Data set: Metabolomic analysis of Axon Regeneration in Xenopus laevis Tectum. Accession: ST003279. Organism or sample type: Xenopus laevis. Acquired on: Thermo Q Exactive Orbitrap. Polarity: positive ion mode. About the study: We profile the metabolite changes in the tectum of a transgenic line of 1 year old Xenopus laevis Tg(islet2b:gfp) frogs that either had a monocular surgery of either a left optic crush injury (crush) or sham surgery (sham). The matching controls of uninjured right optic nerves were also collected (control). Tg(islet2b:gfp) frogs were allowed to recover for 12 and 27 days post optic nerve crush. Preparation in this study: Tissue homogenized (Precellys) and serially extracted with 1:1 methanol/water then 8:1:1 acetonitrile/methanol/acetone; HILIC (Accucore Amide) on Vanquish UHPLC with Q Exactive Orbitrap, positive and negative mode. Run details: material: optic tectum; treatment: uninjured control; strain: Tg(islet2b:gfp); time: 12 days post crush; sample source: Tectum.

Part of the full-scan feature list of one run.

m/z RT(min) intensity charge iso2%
227.0331 9.43 5.6e4 1 -
79.9901 9.43 4.7e4 - -
241.0487 9.43 4.3e4 - -
273.1662 9.43 4.2e4 1 -
313.1974 9.43 3.7e4 1 -
105.1105 9.45 4.2e4 - -
74.0969 9.47 1.2e5 - -
102.0915 9.47 9.5e4 1 -
79.9901 9.47 4.9e4 - -
83.0608 9.47 4.7e4 - -
83.0608 9.61 3.6e4 - -
113.1073 9.63 6.2e4 - -
284.3302 9.63 4.7e4 1 -
208.0387 9.63 4.1e4 - -
227.0332 9.63 3.4e4 - -
102.0915 9.68 1.5e5 1 -
83.0608 9.68 9.3e4 - -
79.9902 9.68 8.1e4 - -
105.1105 9.68 6.0e4 - -
86.0968 9.68 4.1e4 - -
74.0969 9.78 1.7e5 1 -
102.0915 9.78 1.2e5 - -
79.9902 9.78 8.6e4 - -
83.0608 9.78 8.2e4 - -
105.1105 9.78 7.2e4 - -
113.1073 9.78 5.6e4 - -
208.0387 9.78 4.3e4 - -
284.3301 9.78 4.2e4 1 -
227.0332 9.78 3.8e4 - -
74.0969 9.87 1.2e5 - -
284.3303 9.87 5.7e4 1 -
105.0424 9.89 2.0e5 - -
113.1073 9.89 5.5e4 - -
208.0388 9.89 5.3e4 1 -
227.0332 9.89 3.8e4 - -
102.0915 9.94 1.5e5 1 -
79.9902 9.94 8.4e4 - -
83.0608 9.94 8.3e4 - -
104.1071 9.99 1.5e5 - -
74.0970 10.13 1.6e5 - -
83.0608 10.13 1.1e5 - -
102.0916 10.13 1.1e5 - -
79.9902 10.13 7.4e4 - -
105.1105 10.13 6.5e4 - -
79.9902 10.18 6.3e4 - -
74.0969 10.22 1.0e5 - -
102.0915 10.29 1.8e5 1 -
113.1073 10.29 1.3e5 1 -
284.3302 10.29 1.1e5 1 -
208.0387 10.29 1.0e5 1 -
79.9902 10.29 9.2e4 - -
227.0332 10.29 7.1e4 1 -
273.1663 10.29 5.7e4 1 -
167.0123 10.29 5.1e4 - -
86.0968 10.29 4.9e4 - -
241.0488 10.29 3.9e4 - -
102.1279 10.29 3.6e4 1 -
222.0543 10.29 3.4e4 - -
83.0608 10.31 1.4e5 - -
106.0458 10.31 3.3e4 - -
105.0424 10.38 3.2e5 - -
83.0608 10.38 4.3e4 - -
104.1071 10.46 5.1e5 1 -
102.0915 10.46 6.1e4 1 -
113.1073 10.50 1.5e5 1 -
284.3302 10.50 1.1e5 1 -
83.0608 10.50 1.1e5 - -
208.0387 10.50 8.6e4 1 -
313.1974 10.50 8.3e4 - -
79.9901 10.50 8.0e4 - -
273.1663 10.50 6.8e4 1 -
227.0332 10.50 6.0e4 1 -
167.0122 10.50 4.3e4 - -
86.0968 10.50 4.2e4 - -
111.0917 10.50 4.1e4 - -
102.1279 10.50 4.0e4 1 -
241.0487 10.50 3.4e4 1 -
102.0915 10.69 1.0e5 - -
113.1074 10.69 9.1e4 - -
284.3303 10.69 7.8e4 1 -
208.0388 10.69 6.6e4 - -
273.1663 10.69 4.4e4 - -
227.0333 10.69 3.9e4 - -
167.0124 10.69 3.3e4 - -
83.0608 10.72 7.3e4 - -
79.9902 10.72 5.4e4 - -
105.1105 10.72 3.9e4 - -
104.1071 10.78 4.2e4 - -
102.0915 10.81 4.4e4 - -
83.0608 10.81 3.4e4 - -
74.0969 10.86 5.5e4 - -
83.0608 10.92 1.3e5 1 -
79.9902 10.92 8.2e4 - -
208.0387 10.92 6.3e4 1 -
102.1279 10.92 3.3e4 1 -
74.0969 10.95 1.6e5 1 -
113.1073 10.95 8.0e4 1 -
284.3302 10.95 4.9e4 1 -
105.0424 11.02 1.3e5 1 -
74.0969 11.06 1.1e5 - -
102.0915 11.06 8.4e4 - -
79.9901 11.06 4.9e4 - -
83.0608 11.06 4.3e4 - -
74.0969 11.13 4.2e4 - -
83.0608 11.18 1.9e5 - -
113.1074 11.18 1.6e5 1 -
79.9902 11.18 8.5e4 - -
313.1975 11.18 7.3e4 1 -
105.1105 11.18 6.8e4 - -
86.0968 11.18 5.7e4 - -
111.0917 11.18 4.8e4 - -
102.1279 11.18 4.2e4 1 -
106.0458 11.18 3.7e4 - -
227.0333 11.18 3.6e4 - -
284.3303 11.20 8.7e4 1 -
273.1663 11.20 6.7e4 1 -
74.0969 11.32 2.3e5 - -
102.0915 11.32 2.1e5 1 -
113.1073 11.32 1.1e5 - -
102.0915 11.37 4.7e5 - -
83.0608 11.37 2.6e5 1 -
284.3302 11.37 1.4e5 1 -
79.9902 11.37 1.3e5 - -
208.0388 11.37 1.1e5 1 -
86.0968 11.37 9.7e4 - -
102.1279 11.37 7.9e4 1 -
227.0332 11.37 4.8e4 1 -
97.0763 11.37 4.6e4 - -
167.0124 11.37 4.2e4 1 -
95.0606 11.37 4.1e4 - -
255.1559 11.37 3.9e4 1 -
75.1003 11.37 3.4e4 - -
203.1749 11.41 4.1e4 - -
74.0969 11.42 2.3e5 - -
113.1073 11.42 1.5e5 - -
83.0608 11.51 1.2e5 - -
208.0388 11.51 9.2e4 - -
79.9902 11.51 6.0e4 - -
255.1559 11.51 4.1e4 - -
167.0124 11.51 4.0e4 - -
227.0333 11.51 3.4e4 - -
104.1071 11.55 1.9e5 - -
196.2055 11.56 4.6e4 - -
284.3303 11.58 2.7e5 1 -
83.0608 11.58 2.1e5 - -
273.1664 11.58 1.5e5 1 -
313.1975 11.58 1.4e5 1 -
208.0389 11.58 1.2e5 - -
111.0918 11.58 1.1e5 1 -
79.9902 11.58 9.9e4 - -
144.9818 11.58 9.6e4 - -
86.0968 11.58 9.2e4 1 -
105.1105 11.58 8.7e4 - -
217.1041 11.58 7.8e4 1 -
203.1750 11.58 7.5e4 1 -
255.1560 11.58 6.3e4 - -
261.1301 11.58 6.2e4 1 -
102.1279 11.58 5.7e4 1 -
146.9800 11.58 4.6e4 - -
97.0763 11.58 4.4e4 - -
305.1562 11.58 3.9e4 - -
106.0458 11.58 3.5e4 - -
227.0333 11.58 3.5e4 - -
104.1071 11.61 1.3e5 - -
74.0969 11.68 3.0e5 1 -
113.1073 11.70 2.4e5 - -
79.9901 11.70 1.2e5 - -
111.0917 11.70 1.0e5 - -
102.1279 11.70 7.6e4 - -
208.0387 11.70 6.1e4 1 -
95.0606 11.70 4.8e4 - -
74.0969 11.75 5.2e5 - -
102.0915 11.75 3.0e5 - -
113.1073 11.81 2.5e5 - -
217.1040 11.81 5.9e4 - -
74.0969 11.82 3.7e5 - -
102.0915 11.89 2.4e5 - -
79.9901 11.89 5.9e4 - -
86.0968 11.93 3.9e5 1 -
105.1105 11.93 3.5e5 1 -
79.9901 11.93 3.2e5 - -
102.1279 11.93 2.3e5 1 -
273.1663 11.93 2.2e5 1 -
111.0917 11.93 2.1e5 1 -
144.9818 11.93 1.6e5 1 42
203.1749 11.93 1.5e5 1 -
332.3300 11.93 1.3e5 1 3
97.0763 11.93 1.1e5 1 -
308.2421 11.93 9.9e4 1 -
95.0606 11.93 9.1e4 - -
100.1123 11.93 9.1e4 1 -
196.2054 11.93 8.6e4 1 -
88.1124 11.93 8.3e4 1 -
106.0458 11.93 8.2e4 - -
103.0949 11.93 8.1e4 1 28
261.1300 11.93 7.5e4 1 -
125.1072 11.93 7.3e4 1 -
182.1898 11.93 6.8e4 1 -
304.2988 11.93 6.0e4 1 -
305.1560 11.93 5.8e4 1 -
298.3095 11.93 5.7e4 1 -
256.2990 11.93 5.3e4 1 -
118.1226 11.93 5.1e4 1 5
282.3146 11.93 4.9e4 1 9
119.1178 11.93 4.7e4 1 -
215.1248 11.93 4.7e4 1 -
352.1812 11.93 4.4e4 1 -
116.1070 11.93 4.3e4 1 -
256.1746 11.93 4.3e4 1 -
130.1588 11.93 4.1e4 1 -
139.1226 11.93 4.0e4 1 -
324.1501 11.93 3.5e4 - -
167.0123 11.93 3.4e4 - -
313.1974 11.95 1.7e5 1 -
208.0387 11.95 6.5e4 1 -
255.1558 11.95 5.5e4 1 -
336.2732 11.95 4.4e4 1 -
331.2079 11.95 3.7e4 1 -
250.2005 11.95 3.4e4 - -
113.1073 11.96 2.8e5 1 -
105.0424 12.02 4.5e5 - -
79.9902 12.02 6.0e4 - -
203.1749 12.05 1.1e5 - -
279.0925 12.05 6.6e4 1 -
352.1813 12.05 4.8e4 - -
217.1041 12.05 4.5e4 - -
215.1248 12.05 3.6e4 - -
113.1072 12.07 5.4e4 - -
284.3302 12.14 5.2e5 - -
113.1074 12.14 1.9e5 1 -
273.1663 12.14 1.4e5 1 -
332.3301 12.14 1.2e5 - -
144.9818 12.14 8.6e4 - -
298.3095 12.14 6.0e4 1 -
217.1041 12.14 5.3e4 - -
167.1538 12.14 5.1e4 1 -
261.1301 12.14 5.0e4 1 -
196.2054 12.14 4.9e4 - -
256.2990 12.14 4.7e4 1 -
279.0925 12.14 4.3e4 1 -
305.1561 12.14 4.2e4 - -
255.1559 12.14 3.6e4 - -
208.0388 12.14 3.4e4 - -
102.0915 12.21 1.5e5 - -
86.0968 12.23 1.7e5 1 -
105.1105 12.23 1.5e5 1 -
83.0608 12.23 1.1e5 1 -
79.9902 12.23 7.4e4 - -
88.1124 12.23 4.1e4 - -
273.1663 12.24 1.1e5 1 -
313.1975 12.24 7.6e4 1 -
217.1041 12.24 4.0e4 - -
261.1301 12.24 3.9e4 - -
196.2055 12.24 3.7e4 - -
352.1813 12.40 3.6e4 - -
273.1663 12.42 1.4e5 1 -
261.1301 12.42 6.1e4 - -
217.1041 12.42 5.9e4 1 -
305.1561 12.42 4.7e4 1 -
255.1559 12.42 3.3e4 1 -
86.0968 12.45 4.1e5 1 -
105.1104 12.45 3.6e5 1 -
102.1279 12.45 2.4e5 - -
83.0608 12.45 2.2e5 1 -
79.9901 12.45 1.8e5 - -
113.1073 12.45 1.7e5 1 -
313.1974 12.45 1.0e5 1 -
88.1124 12.45 8.8e4 1 -
111.0917 12.45 5.3e4 - -
118.1226 12.45 4.6e4 - -
103.0949 12.45 4.6e4 1 -
104.1090 12.45 4.4e4 - -
106.0458 12.45 4.2e4 - -
95.0606 12.45 3.9e4 - -
100.1123 12.45 3.4e4 - -
105.0424 12.50 4.2e5 - -
332.3300 12.54 2.0e5 1 4
203.1748 12.54 1.4e5 1 -
273.1663 12.54 1.1e5 1 -
298.3094 12.54 1.1e5 1 -
304.2988 12.54 9.4e4 1 -
282.3146 12.54 9.1e4 1 -
146.1171 12.54 7.7e4 1 -
256.2990 12.54 7.3e4 1 -
279.0924 12.54 5.5e4 1 -
118.1226 12.54 5.3e4 - -
360.3612 12.54 5.1e4 1 -
300.3251 12.54 4.9e4 1 -
217.1040 12.54 4.5e4 - -
261.1300 12.54 4.4e4 - -
305.1560 12.54 4.0e4 - -
116.1070 12.54 3.6e4 - -
102.0915 12.56 3.6e5 - -
105.0424 12.56 1.5e5 - -
74.0969 12.63 4.3e5 - -
332.3300 12.63 2.8e5 1 3
273.1663 12.63 1.5e5 1 -
298.3095 12.63 1.4e5 1 3
203.1749 12.63 1.4e5 1 -
304.2989 12.63 1.3e5 1 3
113.1074 12.63 1.2e5 1 -
282.3146 12.63 1.2e5 1 7
144.9818 12.63 1.2e5 - -
146.1172 12.63 9.5e4 1 -
256.2990 12.63 8.9e4 1 -
313.1975 12.63 8.8e4 1 -
300.3251 12.63 6.9e4 1 -
118.1226 12.63 6.6e4 1 -
360.3613 12.63 6.6e4 1 -
261.1301 12.63 6.5e4 1 -
167.1538 12.63 6.4e4 1 19
217.1041 12.63 6.4e4 1 -
305.1561 12.63 5.7e4 1 -
279.0925 12.63 5.2e4 1 -
352.1814 12.63 4.5e4 1 -
116.1070 12.63 4.3e4 - -
263.0881 12.63 4.0e4 1 -
346.3093 12.63 3.6e4 1 -
155.1441 12.63 3.6e4 - -
349.1822 12.63 3.5e4 - -
105.1105 12.68 2.4e5 1 -
83.0608 12.68 1.8e5 1 -
88.1124 12.68 1.1e5 1 -
79.9902 12.68 9.0e4 - -
75.1003 12.68 5.9e4 - -
103.0949 12.68 4.0e4 - -
95.0607 12.68 4.0e4 - -
102.0915 12.71 2.0e5 - -
332.3301 12.80 3.4e5 - -
86.0968 12.80 2.4e5 - -
273.1664 12.80 2.2e5 - -
203.1749 12.80 1.7e5 - -
256.2991 12.80 1.1e5 - -
146.1171 12.80 8.7e4 - -
217.1041 12.80 8.2e4 1 -
144.9817 12.80 6.2e4 - -
255.1559 12.80 3.8e4 1 -
215.1248 12.80 3.6e4 - -
196.2055 12.80 3.6e4 - -
105.1105 12.82 4.4e5 1 -
83.0608 12.82 1.9e5 - -
304.2989 12.82 1.5e5 1 3
360.3613 12.82 8.2e4 1 -
95.0607 12.82 5.9e4 - -
100.1123 12.82 3.9e4 - -
106.0458 12.82 3.6e4 - -
298.3095 12.85 1.7e5 1 -
282.3147 12.85 1.5e5 1 6
146.1172 12.85 1.1e5 - -
167.1539 12.85 9.1e4 - -
300.3252 12.85 8.7e4 1 -
333.3334 12.85 8.0e4 1 -
346.3094 12.85 5.1e4 1 -
353.1442 12.85 4.4e4 - -
393.2083 12.85 4.0e4 1 -
132.1017 12.85 3.6e4 - -
296.2939 12.85 3.5e4 - -
365.1562 12.85 3.4e4 - -
330.3145 12.85 3.3e4 - -
102.1279 12.92 4.1e5 1 5
313.1975 12.92 1.1e5 1 -
118.1226 12.92 7.3e4 - -
103.0949 12.92 5.4e4 1 -
349.1822 12.92 3.9e4 - -
87.1002 12.92 3.5e4 - -
105.1105 12.94 4.8e5 1 -
83.0608 12.94 2.4e5 - -
88.1124 12.94 1.8e5 1 -
79.9902 12.94 1.5e5 - -
113.1074 12.94 1.5e5 1 -
95.0607 12.94 8.0e4 - -
75.1003 12.94 7.7e4 - -
261.1301 12.94 7.2e4 1 -
305.1561 12.94 6.6e4 - -
111.0917 12.94 6.1e4 - -
116.1070 12.94 5.1e4 - -
81.0452 12.94 4.2e4 - -
263.0881 12.94 4.1e4 1 -
74.0969 12.98 5.0e5 - -
86.0968 12.99 2.4e5 - -
298.3095 13.05 5.1e5 1 -
282.3147 13.05 4.4e5 1 7
83.0608 13.05 4.2e5 1 -
304.2989 13.05 4.2e5 1 -
113.1074 13.05 3.7e5 1 -
273.1664 13.05 3.6e5 1 -
146.1172 13.05 3.3e5 1 -
352.1814 13.05 3.1e5 1 2
256.2991 13.05 2.9e5 1 -
79.9902 13.05 2.5e5 - -
279.0925 13.05 2.5e5 1 -
167.1539 13.05 2.3e5 1 15
300.3252 13.05 2.3e5 1 -
118.1226 13.05 2.3e5 1 -
360.3613 13.05 2.2e5 1 -
313.1975 13.05 2.1e5 1 -
305.1561 13.05 1.7e5 1 -
261.1301 13.05 1.6e5 1 -
116.1070 13.05 1.6e5 1 -
324.1502 13.05 1.5e5 1 -
